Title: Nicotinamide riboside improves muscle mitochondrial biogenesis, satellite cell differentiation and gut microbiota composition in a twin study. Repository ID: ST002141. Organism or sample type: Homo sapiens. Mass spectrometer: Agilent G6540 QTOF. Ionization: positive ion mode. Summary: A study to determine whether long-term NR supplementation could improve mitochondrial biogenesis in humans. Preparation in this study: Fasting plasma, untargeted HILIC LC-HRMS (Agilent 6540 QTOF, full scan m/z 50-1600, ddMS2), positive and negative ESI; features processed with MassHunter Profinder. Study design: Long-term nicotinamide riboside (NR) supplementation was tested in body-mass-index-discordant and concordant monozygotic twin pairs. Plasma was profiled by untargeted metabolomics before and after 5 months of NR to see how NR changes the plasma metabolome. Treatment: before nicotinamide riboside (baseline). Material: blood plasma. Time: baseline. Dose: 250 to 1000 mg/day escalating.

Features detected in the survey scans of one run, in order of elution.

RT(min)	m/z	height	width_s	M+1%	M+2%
4.39	339.345	9.0e2	10	-	-
4.39	336.313	8.4e2	10	-	-
4.39	122.095	5.7e2	5	-	-
4.39	309.226	5.2e2	16	-	-
4.40	103.955	2.2e3	47	-	-
4.40	72.081	1.4e3	4	-	-
4.40	129.102	1.2e3	21	-	-
4.40	280.238	4.6e2	24	-	-
4.41	114.056	1.4e3	15	-	-
4.41	226.160	8.8e2	12	-	-
4.41	237.169	6.6e2	8	-	-
4.41	392.287	5.0e2	33	-	-
4.41	185.164	4.2e2	10	-	-
4.41	84.080	3.9e2	4	-	-
4.42	105.954	1.2e3	26	-	-
4.42	584.474	9.3e2	20	35	-
4.42	122.054	7.8e2	7	-	-
4.43	299.140	1.3e3	4	-	-
4.43	223.154	6.3e2	15	-	-
4.43	199.132	5.2e2	9	-	-
4.43	300.144	4.7e2	4	-	-
4.43	615.488	4.7e2	18	-	-
4.43	338.144	3.9e2	4	-	-
4.44	628.498	6.0e2	21	-	-
4.44	139.051	5.9e2	4	-	-
4.44	237.231	5.8e2	17	-	-
4.44	428.383	5.1e2	22	-	-
4.44	672.523	3.9e2	9	-	-
4.45	222.114	5.2e2	5	-	-
4.45	266.220	4.8e2	4	-	-
4.45	197.128	4.2e2	10	-	-
4.46	244.193	8.4e2	4	-	-
4.46	272.234	6.4e2	6	-	-
4.46	155.080	5.3e2	4	-	-
4.46	333.297	4.2e2	10	-	-
4.46	285.299	3.9e2	2	-	-
4.47	294.208	5.5e2	4	-	-
4.47	708.498	4.4e2	12	-	-
4.47	195.187	4.1e2	9	-	-
4.48	565.566	6.4e2	16	-	-
4.48	425.363	6.3e2	12	-	-
4.48	195.149	4.9e2	9	-	-
4.48	257.224	3.9e2	9	-	-
4.49	263.138	1.8e3	3	-	-
4.49	146.081	7.6e2	4	-	-
4.49	435.320	6.5e2	4	-	-
4.49	571.460	6.5e2	25	-	-
4.49	243.206	6.1e2	13	-	-
4.49	181.134	5.2e2	13	-	-
4.49	89.060	5.1e2	18	-	-
4.49	131.162	4.2e2	15	-	-
4.49	145.984	4.1e2	26	-	-
4.50	225.125	7.9e2	4	-	-
4.50	282.279	6.4e2	34	-	-
4.50	256.174	5.8e2	6	-	-
4.50	288.228	4.4e2	7	-	-
4.51	237.170	5.9e2	9	-	-
4.51	127.086	3.9e2	12	-	-
4.51	141.065	3.9e2	9	-	-
4.52	212.144	9.1e2	12	-	-
4.52	251.185	6.5e2	10	-	-
4.52	513.417	6.4e2	13	-	-
4.52	223.216	6.2e2	5	-	-
4.52	266.224	5.3e2	4	-	-
4.52	114.091	5.0e2	9	-	-
4.52	186.122	4.5e2	7	-	-
4.52	257.220	4.3e2	5	-	-
4.52	538.537	4.1e2	15	-	-
4.53	128.081	3.9e2	13	-	-
4.53	213.197	3.8e2	6	-	-
4.54	180.049	9.7e2	9	-	-
4.54	702.535	5.5e2	14	-	-
4.54	176.011	5.3e2	4	-	-
4.54	256.178	4.7e2	4	-	-
4.54	69.070	4.3e2	4	-	-
4.55	794.547	1.1e3	4	64	-
4.55	537.535	9.5e2	10	-	-
4.55	428.339	7.7e2	10	-	-
4.55	394.164	7.2e2	9	34	-
4.55	385.350	4.8e2	8	-	-
4.55	469.436	4.3e2	4	-	-
4.55	115.087	4.1e2	10	-	-
4.55	352.216	3.8e2	7	-	-
4.56	227.175	1.0e3	14	-	-
4.56	425.366	6.5e2	15	-	-
4.57	222.112	7.6e2	19	-	-
4.57	243.134	6.6e2	10	-	-
4.57	145.101	5.2e2	7	-	-
4.57	226.183	4.7e2	6	-	-
4.58	300.202	4.3e2	5	-	-
4.58	115.060	3.8e2	4	-	-
4.59	59.060	6.4e2	8	-	-
4.59	428.384	5.4e2	10	-	-
4.59	708.499	4.7e2	6	-	-
4.59	585.477	4.1e2	10	-	-
4.60	158.068	1.7e3	21	-	-
4.60	244.190	6.9e2	6	-	-
4.60	174.126	4.3e2	7	-	-
4.60	410.346	4.0e2	5	-	-
4.60	672.523	3.9e2	7	-	-
